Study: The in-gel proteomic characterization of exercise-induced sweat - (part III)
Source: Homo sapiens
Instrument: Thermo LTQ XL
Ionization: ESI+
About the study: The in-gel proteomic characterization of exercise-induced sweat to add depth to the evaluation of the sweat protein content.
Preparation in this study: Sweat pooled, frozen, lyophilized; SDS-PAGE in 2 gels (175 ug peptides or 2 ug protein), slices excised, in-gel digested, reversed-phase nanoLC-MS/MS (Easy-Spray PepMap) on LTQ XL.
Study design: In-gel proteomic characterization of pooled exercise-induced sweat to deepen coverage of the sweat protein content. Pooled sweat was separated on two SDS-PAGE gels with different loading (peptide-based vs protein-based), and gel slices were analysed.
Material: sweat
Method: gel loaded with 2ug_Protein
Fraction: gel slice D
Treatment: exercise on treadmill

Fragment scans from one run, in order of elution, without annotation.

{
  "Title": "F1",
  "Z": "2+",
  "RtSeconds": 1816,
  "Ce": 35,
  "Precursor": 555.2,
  "ms2": {"187.2": 101, "201.1": 66, "316.0": 171, "369.2": 83, "387.3": 208, "390.4": 239, "441.1": 73, "453.3": 62, "455.7": 57, "462.2": 185, "483.6": 67, "509.2": 70, "510.8": 60, "516.1": 84, "518.9": 87, "525.5": 65, "536.5": 273, "537.3": 999, "538.3": 319, "542.9": 89, "544.0": 79, "544.8": 60, "545.5": 174, "546.5": 352, "573.2": 180, "616.9": 63, "620.4": 181, "643.7": 73, "696.5": 96, "720.3": 272, "721.2": 81, "723.4": 847, "724.3": 122, "794.4": 735, "795.4": 138, "923.5": 222}
}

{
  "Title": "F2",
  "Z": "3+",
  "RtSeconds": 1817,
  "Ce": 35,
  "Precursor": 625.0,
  "ms2": {"337.2": 65, "408.3": 84, "413.2": 78, "436.3": 189, "473.5": 59, "522.0": 999, "544.0": 165, "545.0": 45, "549.7": 163, "578.3": 382, "579.0": 167, "588.7": 72, "596.3": 54, "599.1": 112, "600.3": 63, "603.3": 81, "606.3": 138, "607.2": 306, "608.1": 135, "609.3": 59, "612.9": 135, "613.6": 114, "615.5": 262, "616.4": 83, "682.3": 50, "700.2": 72, "701.2": 66, "710.5": 764, "711.1": 274, "759.9": 60, "795.4": 222, "796.5": 60, "813.3": 49, "815.6": 49, "824.0": 60, "829.1": 200}
}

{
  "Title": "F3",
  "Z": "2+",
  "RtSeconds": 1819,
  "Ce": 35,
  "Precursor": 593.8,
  "ms2": {"323.2": 88, "418.4": 230, "419.7": 223, "420.5": 100, "470.2": 410, "475.5": 106, "488.2": 191, "489.3": 85, "495.9": 85, "505.0": 138, "506.0": 118, "508.1": 169, "562.3": 84, "571.3": 153, "572.1": 175, "574.8": 102, "575.5": 118, "576.3": 259, "581.6": 167, "584.1": 245, "584.9": 204, "585.6": 92, "699.4": 999, "700.5": 171, "734.1": 93, "751.4": 234, "769.4": 170, "770.4": 129, "827.5": 255, "838.5": 380, "839.5": 122, "846.5": 685, "847.7": 131, "940.2": 92, "941.7": 91, "945.6": 105}
}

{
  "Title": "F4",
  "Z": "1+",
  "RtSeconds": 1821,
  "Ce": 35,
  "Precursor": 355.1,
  "ms2": {"266.9": 999, "284.9": 147, "336.2": 26, "337.1": 75, "339.1": 42}
}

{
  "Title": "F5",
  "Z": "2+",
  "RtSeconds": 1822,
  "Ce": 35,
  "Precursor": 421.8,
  "ms2": {"147.9": 21, "181.0": 82, "272.2": 27, "327.8": 58, "336.8": 30, "353.1": 30, "371.1": 21, "385.3": 30, "403.1": 115, "404.0": 65, "412.7": 999, "413.4": 33, "472.3": 119, "571.6": 24, "672.5": 118}
}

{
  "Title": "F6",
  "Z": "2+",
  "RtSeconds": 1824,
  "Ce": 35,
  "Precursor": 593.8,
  "ms2": {"323.2": 146, "341.2": 94, "372.9": 93, "381.9": 125, "418.4": 268, "419.7": 250, "420.5": 121, "470.2": 403, "475.2": 174, "488.2": 207, "505.1": 205, "508.0": 322, "570.5": 94, "571.7": 273, "575.2": 283, "576.2": 314, "577.1": 95, "584.2": 353, "585.1": 339, "604.4": 114, "698.7": 137, "699.5": 957, "700.4": 222, "751.5": 252, "752.6": 121, "769.4": 222, "770.5": 131, "827.4": 369, "828.5": 167, "838.5": 480, "839.5": 219, "846.6": 999, "847.5": 188, "940.7": 139, "941.7": 114, "945.6": 95}
}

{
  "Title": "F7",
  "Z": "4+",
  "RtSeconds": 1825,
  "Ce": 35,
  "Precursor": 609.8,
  "ms2": {"288.3": 63, "398.3": 104, "447.9": 62, "470.8": 98, "499.8": 233, "505.6": 61, "514.4": 90, "526.4": 117, "556.6": 78, "566.4": 60, "567.6": 161, "587.4": 106, "588.3": 97, "591.3": 155, "592.2": 203, "593.1": 82, "595.0": 100, "597.0": 93, "600.5": 84, "601.3": 212, "632.0": 137, "705.4": 296, "706.1": 232, "717.4": 168, "732.5": 92, "748.9": 999, "749.7": 940, "770.6": 69, "827.4": 278, "828.5": 98, "834.0": 126, "834.7": 169, "849.5": 95, "891.8": 143, "940.6": 64, "956.3": 57}
}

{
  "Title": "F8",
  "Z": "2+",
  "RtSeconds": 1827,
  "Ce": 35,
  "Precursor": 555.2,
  "ms2": {"186.9": 115, "201.1": 77, "316.1": 118, "369.2": 85, "387.2": 238, "390.4": 158, "407.9": 120, "453.2": 92, "462.2": 97, "509.2": 115, "510.2": 93, "519.1": 117, "526.3": 133, "527.4": 87, "532.5": 74, "533.9": 81, "536.4": 248, "537.3": 999, "538.3": 121, "543.1": 75, "544.8": 112, "545.5": 265, "546.5": 315, "573.3": 136, "577.0": 74, "620.4": 305, "639.7": 77, "692.9": 110, "696.6": 116, "720.3": 138, "721.1": 215, "723.4": 849, "724.5": 121, "794.4": 705, "797.4": 102, "923.5": 260}
}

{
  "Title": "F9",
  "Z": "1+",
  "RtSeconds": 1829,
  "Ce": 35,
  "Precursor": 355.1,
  "ms2": {"267.0": 999, "284.5": 30, "285.1": 102, "336.3": 24, "337.1": 63, "338.2": 23, "339.1": 47}
}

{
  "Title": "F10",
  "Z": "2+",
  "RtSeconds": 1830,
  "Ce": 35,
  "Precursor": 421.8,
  "ms2": {"181.1": 64, "272.2": 27, "327.7": 55, "336.6": 24, "353.2": 34, "371.2": 26, "385.1": 25, "403.1": 105, "404.2": 58, "412.8": 999, "472.4": 97, "571.5": 32, "672.5": 100}
}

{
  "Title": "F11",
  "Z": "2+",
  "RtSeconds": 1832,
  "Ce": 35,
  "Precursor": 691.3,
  "ms2": {"333.1": 118, "446.4": 151, "481.1": 98, "545.2": 108, "563.4": 204, "575.2": 123, "577.2": 95, "590.2": 215, "599.2": 158, "600.7": 174, "606.8": 219, "645.4": 113, "647.3": 141, "655.4": 125, "656.2": 160, "660.6": 177, "668.7": 150, "669.4": 153, "672.6": 539, "673.4": 999, "674.3": 527, "678.4": 186, "679.2": 103, "681.4": 196, "682.2": 536, "738.4": 137, "757.6": 211, "852.5": 116, "918.0": 618, "918.8": 304, "936.4": 125, "939.6": 354, "1049.5": 121, "1068.6": 291, "1178.4": 148, "1197.5": 263}
}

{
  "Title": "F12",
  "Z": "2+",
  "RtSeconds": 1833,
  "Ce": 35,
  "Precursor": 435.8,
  "ms2": {"175.1": 33, "322.4": 26, "323.1": 42, "324.9": 21, "376.1": 22, "391.3": 26, "399.1": 61, "400.1": 22, "406.1": 29, "407.1": 28, "408.2": 45, "416.5": 38, "417.2": 156, "418.1": 140, "419.2": 41, "420.7": 37, "425.0": 22, "426.4": 124, "427.0": 187, "472.3": 50, "672.5": 200, "673.5": 39, "743.5": 999, "744.6": 351, "771.5": 32}
}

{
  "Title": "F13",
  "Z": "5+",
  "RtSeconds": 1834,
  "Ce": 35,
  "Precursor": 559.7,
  "ms2": {"347.8": 139, "472.7": 158, "497.4": 273, "506.4": 184, "513.9": 165, "526.3": 228, "532.3": 167, "538.1": 173, "538.9": 157, "541.2": 443, "542.2": 999, "543.4": 346, "547.3": 310, "548.5": 190, "550.6": 481, "551.6": 328, "581.0": 295, "595.5": 139, "625.2": 157, "629.9": 502, "630.6": 336, "641.7": 171, "646.6": 795, "660.3": 160, "661.0": 218, "662.8": 447, "667.0": 160, "671.7": 223, "693.3": 209, "694.4": 157, "701.2": 287, "701.9": 200, "790.5": 146, "809.5": 243, "903.5": 381, "904.7": 150}
}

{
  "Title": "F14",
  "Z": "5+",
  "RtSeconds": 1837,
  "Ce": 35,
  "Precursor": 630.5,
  "ms2": {"285.3": 34, "514.1": 41, "559.1": 41, "565.5": 32, "566.3": 65, "578.5": 32, "587.6": 602, "588.6": 83, "610.1": 69, "612.3": 46, "613.3": 54, "619.6": 130, "653.7": 95, "659.8": 558, "693.2": 32, "695.6": 95, "707.6": 54, "709.7": 37, "737.3": 78, "737.9": 70, "742.1": 999, "745.3": 37, "754.4": 55, "763.9": 76, "773.9": 36, "790.5": 96, "791.5": 42, "803.0": 36, "868.8": 51, "887.1": 35, "889.5": 113, "890.5": 46, "895.8": 126, "896.6": 145, "946.6": 41, "988.8": 35}
}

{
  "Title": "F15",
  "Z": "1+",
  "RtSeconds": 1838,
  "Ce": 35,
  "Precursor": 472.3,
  "ms2": {"140.0": 87, "158.2": 88, "175.1": 201, "195.1": 30, "201.0": 23, "212.0": 131, "230.2": 41, "254.3": 119, "255.2": 999, "272.2": 391, "280.3": 33, "385.3": 26, "393.3": 36, "425.6": 40, "426.4": 23, "427.9": 22, "430.3": 23, "436.3": 74, "437.4": 39, "442.3": 193, "443.2": 24, "444.4": 27, "453.6": 90, "454.3": 327, "455.3": 122, "462.8": 50, "463.6": 38}
}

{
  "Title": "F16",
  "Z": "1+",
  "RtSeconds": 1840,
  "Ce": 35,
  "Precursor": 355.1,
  "ms2": {"267.0": 999, "284.3": 22, "285.0": 113, "336.2": 26, "337.1": 71, "338.2": 29, "339.1": 31}
}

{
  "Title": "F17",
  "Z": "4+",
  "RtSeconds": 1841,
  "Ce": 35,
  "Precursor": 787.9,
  "ms2": {"285.2": 72, "513.9": 82, "587.4": 313, "588.2": 106, "657.2": 71, "675.4": 71, "707.1": 123, "707.7": 109, "745.0": 125, "754.4": 306, "769.4": 83, "770.4": 98, "774.2": 66, "775.3": 80, "825.9": 106, "866.8": 87, "868.0": 75, "868.9": 88, "884.0": 117, "889.5": 340, "890.6": 86, "901.5": 109, "927.0": 71, "946.5": 152, "947.1": 133, "948.0": 70, "957.1": 66, "962.9": 67, "979.8": 98, "982.9": 81, "988.6": 725, "989.3": 999, "1030.6": 149, "1031.6": 100, "1062.4": 250, "1129.7": 107}
}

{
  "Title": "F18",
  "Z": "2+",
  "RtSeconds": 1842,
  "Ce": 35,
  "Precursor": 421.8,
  "ms2": {"148.0": 22, "181.0": 83, "272.2": 32, "293.2": 22, "327.7": 41, "336.7": 31, "353.2": 27, "371.1": 26, "385.2": 33, "403.2": 86, "404.1": 59, "412.8": 999, "472.3": 98, "571.4": 33, "672.5": 106}
}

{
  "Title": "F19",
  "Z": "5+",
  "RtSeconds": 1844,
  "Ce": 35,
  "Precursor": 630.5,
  "ms2": {"285.1": 41, "402.4": 44, "514.1": 39, "559.2": 36, "565.7": 72, "566.4": 37, "587.5": 415, "588.1": 237, "610.1": 56, "612.3": 62, "613.4": 55, "619.6": 74, "620.6": 39, "621.6": 56, "653.5": 68, "659.7": 528, "695.5": 97, "707.3": 71, "709.3": 46, "737.6": 114, "742.0": 999, "754.3": 48, "763.9": 89, "774.2": 56, "790.5": 87, "803.0": 50, "831.9": 44, "845.6": 36, "868.8": 44, "887.2": 36, "889.4": 125, "890.5": 39, "896.2": 197, "897.1": 45, "946.6": 35, "947.4": 36}
}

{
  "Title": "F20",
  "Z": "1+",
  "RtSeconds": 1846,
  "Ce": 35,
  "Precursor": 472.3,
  "ms2": {"140.1": 48, "158.1": 80, "175.1": 169, "210.3": 21, "212.2": 144, "230.2": 24, "255.1": 999, "272.2": 394, "280.2": 51, "324.3": 21, "385.5": 22, "436.1": 39, "437.1": 56, "442.5": 175, "453.7": 76, "454.3": 269, "455.3": 134, "463.0": 31}
}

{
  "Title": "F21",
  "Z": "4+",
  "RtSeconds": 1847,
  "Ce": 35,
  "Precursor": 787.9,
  "ms2": {"285.2": 91, "513.9": 100, "587.0": 76, "587.7": 444, "629.6": 102, "678.2": 78, "686.9": 84, "707.3": 218, "709.7": 74, "744.7": 76, "754.5": 235, "755.4": 99, "756.7": 79, "769.4": 149, "770.3": 136, "771.2": 95, "774.2": 116, "775.3": 118, "825.6": 126, "868.0": 104, "889.5": 332, "890.5": 127, "902.2": 77, "946.4": 138, "947.1": 239, "957.0": 138, "979.5": 86, "980.2": 134, "988.6": 672, "989.3": 999, "1030.6": 160, "1031.6": 99, "1062.1": 148, "1062.9": 98, "1129.7": 82, "1130.9": 126}
}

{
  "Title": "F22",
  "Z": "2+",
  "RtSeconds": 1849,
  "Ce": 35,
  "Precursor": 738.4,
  "ms2": {"248.1": 314, "358.3": 289, "376.2": 596, "484.3": 415, "489.3": 999, "534.9": 258, "543.9": 255, "588.4": 681, "590.4": 264, "597.4": 217, "608.5": 360, "656.5": 297, "662.7": 257, "680.6": 339, "694.4": 253, "709.3": 274, "715.3": 336, "716.1": 409, "720.2": 864, "721.3": 799, "723.0": 230, "725.4": 409, "726.6": 414, "728.6": 474, "830.5": 669, "854.4": 887, "958.6": 368, "967.5": 228, "970.4": 444, "987.5": 651, "1083.3": 440, "1086.6": 483, "1100.6": 593, "1215.6": 476, "1228.6": 715, "1229.6": 248}
}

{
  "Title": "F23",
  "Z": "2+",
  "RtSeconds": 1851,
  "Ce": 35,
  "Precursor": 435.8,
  "ms2": {"175.1": 23, "199.2": 36, "320.8": 41, "322.8": 46, "388.9": 22, "389.9": 28, "391.2": 38, "399.3": 30, "405.5": 23, "407.0": 30, "408.3": 26, "415.0": 23, "417.0": 148, "418.0": 148, "419.2": 22, "426.3": 113, "427.2": 204, "472.3": 61, "571.4": 42, "672.5": 182, "673.5": 45, "743.6": 999, "744.7": 255}
}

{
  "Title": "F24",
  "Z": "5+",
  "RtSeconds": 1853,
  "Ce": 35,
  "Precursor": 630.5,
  "ms2": {"285.1": 53, "402.4": 76, "514.0": 45, "559.1": 53, "565.5": 45, "566.2": 67, "578.4": 51, "587.4": 495, "588.1": 269, "610.2": 91, "612.2": 86, "613.2": 57, "618.4": 37, "619.6": 142, "620.8": 44, "621.7": 54, "647.8": 42, "653.6": 87, "659.7": 565, "686.7": 45, "692.7": 41, "695.5": 60, "707.4": 80, "708.8": 47, "737.4": 99, "742.0": 999, "754.3": 64, "763.9": 135, "774.2": 55, "790.4": 103, "791.5": 40, "868.3": 52, "889.4": 124, "896.2": 250, "897.3": 58, "946.6": 45}
}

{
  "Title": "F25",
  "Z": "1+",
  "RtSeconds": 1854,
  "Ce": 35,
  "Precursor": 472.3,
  "ms2": {"140.1": 71, "158.0": 70, "175.1": 181, "195.0": 21, "210.2": 21, "212.2": 114, "230.1": 22, "255.0": 999, "272.1": 357, "280.3": 54, "385.3": 23, "393.3": 36, "419.4": 21, "426.3": 23, "430.3": 22, "436.3": 39, "437.3": 54, "442.4": 180, "453.2": 32, "454.2": 249, "455.2": 97, "462.7": 32, "463.4": 45}
}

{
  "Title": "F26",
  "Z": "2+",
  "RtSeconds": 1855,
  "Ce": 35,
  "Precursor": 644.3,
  "ms2": {"224.0": 29, "295.1": 25, "323.1": 39, "372.9": 33, "400.5": 39, "442.2": 40, "456.3": 62, "460.2": 31, "470.2": 279, "474.3": 49, "488.2": 104, "519.3": 275, "571.7": 25, "585.4": 26, "590.4": 80, "599.2": 41, "607.4": 36, "621.3": 25, "622.1": 30, "625.5": 83, "626.5": 134, "627.6": 37, "628.6": 31, "634.7": 73, "635.5": 37, "698.5": 34, "703.4": 37, "751.4": 69, "769.4": 119, "795.3": 40, "800.5": 999, "801.6": 41, "841.3": 39, "947.6": 391, "948.5": 30, "1046.8": 23}
}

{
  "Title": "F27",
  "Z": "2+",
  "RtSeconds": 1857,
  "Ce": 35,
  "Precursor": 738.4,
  "ms2": {"248.1": 242, "358.2": 261, "359.2": 218, "376.2": 509, "489.3": 791, "490.4": 150, "534.8": 162, "535.6": 154, "543.9": 240, "588.5": 420, "590.7": 207, "599.6": 283, "608.6": 353, "646.4": 190, "665.2": 151, "709.3": 233, "716.5": 286, "717.3": 206, "721.1": 999, "722.2": 169, "726.7": 250, "729.2": 313, "830.5": 624, "831.6": 240, "958.6": 365, "970.5": 329, "987.4": 255, "1083.3": 283, "1084.4": 172, "1086.6": 453, "1087.6": 236, "1100.6": 370, "1101.6": 279, "1215.7": 168, "1228.5": 344, "1229.4": 153}
}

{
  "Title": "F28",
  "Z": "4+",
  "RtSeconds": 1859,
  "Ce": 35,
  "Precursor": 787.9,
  "ms2": {"285.2": 84, "513.9": 113, "565.4": 73, "587.5": 416, "707.5": 175, "739.1": 70, "744.9": 98, "754.4": 191, "756.6": 61, "769.9": 227, "770.5": 106, "773.7": 92, "775.4": 64, "825.7": 86, "866.8": 114, "868.6": 90, "883.7": 65, "889.6": 265, "890.6": 94, "901.5": 171, "926.9": 62, "929.0": 61, "946.7": 203, "947.6": 127, "956.8": 75, "962.8": 61, "980.0": 115, "988.5": 506, "989.2": 999, "990.3": 66, "1030.7": 173, "1031.7": 100, "1062.3": 176, "1063.3": 90, "1129.7": 67, "1130.6": 68}
}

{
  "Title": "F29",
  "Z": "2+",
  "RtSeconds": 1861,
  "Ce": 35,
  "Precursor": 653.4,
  "ms2": {"215.1": 24, "313.0": 23, "337.2": 45, "399.0": 28, "408.2": 92, "416.3": 28, "426.3": 151, "432.1": 57, "444.3": 130, "545.6": 28, "546.4": 26, "579.8": 24, "595.1": 27, "596.0": 27, "622.4": 32, "623.7": 28, "626.5": 25, "631.3": 29, "632.1": 46, "634.3": 44, "635.5": 177, "636.5": 32, "639.5": 23, "641.4": 45, "643.8": 90, "644.5": 121, "745.4": 33, "782.4": 46, "788.0": 69, "788.8": 24, "835.2": 72, "856.4": 31, "862.6": 999, "933.7": 107, "1020.7": 107, "1091.7": 160}
}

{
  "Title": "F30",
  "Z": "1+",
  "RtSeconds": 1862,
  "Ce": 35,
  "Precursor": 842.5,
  "ms2": {"255.1": 178, "272.1": 175, "282.1": 53, "337.0": 63, "353.2": 118, "368.3": 58, "385.4": 67, "422.1": 62, "436.2": 391, "454.2": 187, "472.3": 91, "482.3": 90, "507.8": 62, "535.3": 280, "552.9": 90, "553.5": 146, "571.3": 145, "654.6": 65, "780.5": 145, "785.3": 52, "797.9": 113, "798.6": 590, "800.6": 74, "805.6": 54, "806.5": 61, "807.5": 96, "810.0": 97, "812.4": 236, "819.6": 55, "821.0": 115, "823.9": 381, "824.6": 999, "825.6": 276, "827.2": 57, "829.9": 56, "832.7": 64}
}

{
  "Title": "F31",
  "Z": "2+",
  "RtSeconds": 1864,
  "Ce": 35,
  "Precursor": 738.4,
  "ms2": {"248.2": 307, "359.2": 223, "376.2": 454, "471.4": 174, "489.4": 932, "535.0": 287, "543.8": 195, "588.5": 796, "591.1": 228, "608.5": 240, "646.3": 278, "665.2": 227, "705.5": 163, "706.1": 179, "709.3": 290, "711.9": 171, "716.7": 267, "719.8": 535, "720.7": 999, "721.5": 418, "728.2": 180, "729.2": 417, "830.5": 724, "840.9": 194, "854.6": 252, "888.4": 165, "958.6": 562, "970.4": 329, "987.4": 505, "1069.5": 265, "1083.5": 364, "1086.7": 629, "1100.6": 595, "1215.8": 316, "1228.6": 747, "1329.6": 254}
}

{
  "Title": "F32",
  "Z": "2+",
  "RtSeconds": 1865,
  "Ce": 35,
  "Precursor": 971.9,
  "ms2": {"722.4": 236, "730.2": 103, "757.5": 102, "768.6": 98, "777.6": 104, "791.5": 123, "804.0": 101, "809.5": 926, "812.8": 145, "825.6": 121, "839.3": 117, "843.5": 110, "889.9": 250, "899.0": 235, "902.1": 140, "907.8": 260, "908.7": 100, "922.5": 307, "927.8": 134, "940.6": 109, "944.7": 232, "945.7": 109, "950.3": 143, "952.8": 130, "953.9": 999, "954.7": 545, "998.4": 109, "1020.4": 110, "1098.6": 153, "1116.5": 387, "1134.5": 386, "1203.4": 155, "1324.9": 97, "1464.7": 180, "1482.6": 168, "1553.8": 202}
}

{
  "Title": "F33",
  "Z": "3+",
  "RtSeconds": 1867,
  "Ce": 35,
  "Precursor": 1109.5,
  "ms2": {"366.1": 44, "390.2": 24, "537.3": 28, "657.4": 69, "720.3": 20, "723.5": 38, "794.4": 63, "828.9": 37, "923.3": 27, "946.5": 31, "963.6": 32, "964.4": 23, "994.5": 78, "995.6": 38, "1011.4": 36, "1055.6": 90, "1068.4": 24, "1088.0": 24, "1091.6": 89, "1092.7": 165, "1093.7": 29, "1173.8": 249, "1174.6": 28, "1254.9": 803, "1335.6": 999, "1336.2": 545, "1357.0": 30, "1387.8": 21, "1437.2": 55, "1437.8": 31, "1518.1": 244, "1518.8": 188, "1657.0": 24}
}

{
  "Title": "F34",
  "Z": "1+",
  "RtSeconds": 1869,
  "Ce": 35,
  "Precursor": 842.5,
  "ms2": {"254.1": 51, "255.2": 102, "272.2": 145, "282.2": 41, "306.1": 39, "320.2": 45, "323.1": 37, "325.2": 49, "351.2": 38, "353.0": 71, "385.3": 47, "422.0": 82, "436.3": 313, "454.2": 145, "464.0": 38, "472.2": 103, "482.3": 55, "508.5": 37, "535.3": 218, "553.4": 107, "571.5": 110, "769.5": 83, "780.7": 71, "798.1": 106, "798.7": 456, "806.5": 66, "807.6": 60, "812.0": 39, "812.7": 142, "819.2": 37, "821.7": 40, "823.3": 158, "824.5": 999, "825.5": 205, "832.3": 51, "833.1": 52}
}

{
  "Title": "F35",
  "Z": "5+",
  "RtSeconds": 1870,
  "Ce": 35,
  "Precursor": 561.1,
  "ms2": {"334.7": 34, "343.3": 51, "357.9": 35, "408.2": 39, "486.5": 45, "504.1": 47, "523.3": 212, "534.6": 73, "539.0": 37, "541.9": 36, "543.0": 250, "544.2": 80, "547.8": 59, "548.7": 66, "551.0": 183, "551.8": 45, "552.5": 93, "614.2": 130, "618.5": 96, "619.4": 62, "630.7": 33, "648.3": 999, "649.3": 37, "653.0": 35, "653.8": 31, "661.4": 35, "691.4": 155, "696.6": 93, "697.2": 560, "698.0": 195, "701.4": 40, "709.4": 95, "710.2": 37, "713.3": 121, "714.5": 38, "730.5": 39}
}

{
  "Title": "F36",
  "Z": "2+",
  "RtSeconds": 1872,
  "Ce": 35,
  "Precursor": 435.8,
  "ms2": {"322.5": 21, "323.1": 23, "399.2": 26, "407.2": 30, "408.2": 22, "417.2": 172, "418.2": 108, "420.6": 25, "426.1": 74, "427.0": 200, "472.4": 45, "571.5": 28, "672.5": 153, "673.6": 31, "725.5": 31, "743.5": 999, "744.5": 274}
}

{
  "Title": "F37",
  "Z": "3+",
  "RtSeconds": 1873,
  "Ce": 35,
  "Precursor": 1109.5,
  "ms2": {"366.1": 31, "537.5": 37, "657.1": 63, "723.4": 51, "794.5": 70, "829.0": 75, "928.3": 24, "963.4": 28, "994.6": 70, "1011.7": 27, "1028.1": 22, "1045.5": 22, "1048.7": 44, "1053.9": 25, "1055.6": 69, "1065.8": 26, "1069.2": 23, "1073.1": 39, "1074.0": 33, "1075.0": 31, "1077.0": 28, "1078.3": 22, "1091.5": 120, "1092.5": 162, "1173.8": 102, "1240.1": 21, "1254.6": 440, "1255.3": 45, "1335.7": 999, "1336.4": 67, "1356.3": 28, "1437.2": 174, "1481.3": 21, "1518.0": 229, "1518.9": 51, "1657.0": 49}
}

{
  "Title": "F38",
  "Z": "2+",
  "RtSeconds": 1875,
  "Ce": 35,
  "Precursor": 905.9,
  "ms2": {"447.2": 126, "630.8": 40, "631.5": 270, "647.5": 52, "648.5": 58, "688.4": 62, "705.6": 44, "706.4": 79, "774.4": 49, "775.5": 91, "791.4": 76, "792.3": 155, "793.5": 198, "809.2": 38, "818.4": 38, "832.6": 61, "841.1": 52, "842.3": 54, "851.3": 43, "852.6": 41, "869.4": 62, "873.7": 191, "874.7": 66, "875.5": 46, "877.6": 53, "878.9": 79, "882.6": 40, "886.8": 156, "887.9": 999, "888.7": 196, "1000.4": 177, "1001.3": 45, "1018.5": 110, "1087.6": 37, "1144.6": 159, "1162.5": 199}
}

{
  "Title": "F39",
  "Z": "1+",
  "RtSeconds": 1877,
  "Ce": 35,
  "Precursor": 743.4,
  "ms2": {"254.1": 35, "255.1": 204, "272.2": 128, "320.2": 164, "326.1": 25, "337.0": 136, "341.3": 46, "355.2": 40, "359.1": 32, "368.3": 46, "383.2": 24, "385.3": 60, "408.2": 26, "409.2": 23, "426.5": 34, "436.2": 169, "444.2": 38, "454.2": 86, "472.3": 88, "571.4": 54, "654.4": 28, "664.4": 48, "681.5": 67, "697.2": 28, "698.8": 46, "699.5": 423, "707.0": 20, "707.6": 43, "708.5": 38, "713.6": 84, "720.6": 25, "725.4": 999, "726.6": 110}
}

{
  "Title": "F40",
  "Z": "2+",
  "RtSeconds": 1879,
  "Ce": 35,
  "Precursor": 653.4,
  "ms2": {"268.2": 24, "313.1": 29, "320.2": 26, "337.2": 30, "408.1": 128, "426.2": 172, "432.0": 50, "443.7": 26, "444.4": 84, "543.6": 30, "545.6": 30, "594.7": 26, "608.9": 30, "617.3": 29, "624.7": 32, "626.7": 25, "630.5": 30, "631.2": 37, "632.2": 29, "634.5": 81, "635.5": 190, "641.0": 28, "642.1": 26, "643.6": 63, "644.4": 117, "689.7": 27, "745.4": 32, "782.0": 37, "783.0": 25, "788.2": 50, "835.0": 36, "847.7": 33, "862.5": 999, "933.6": 95, "1020.6": 98, "1091.8": 183}
}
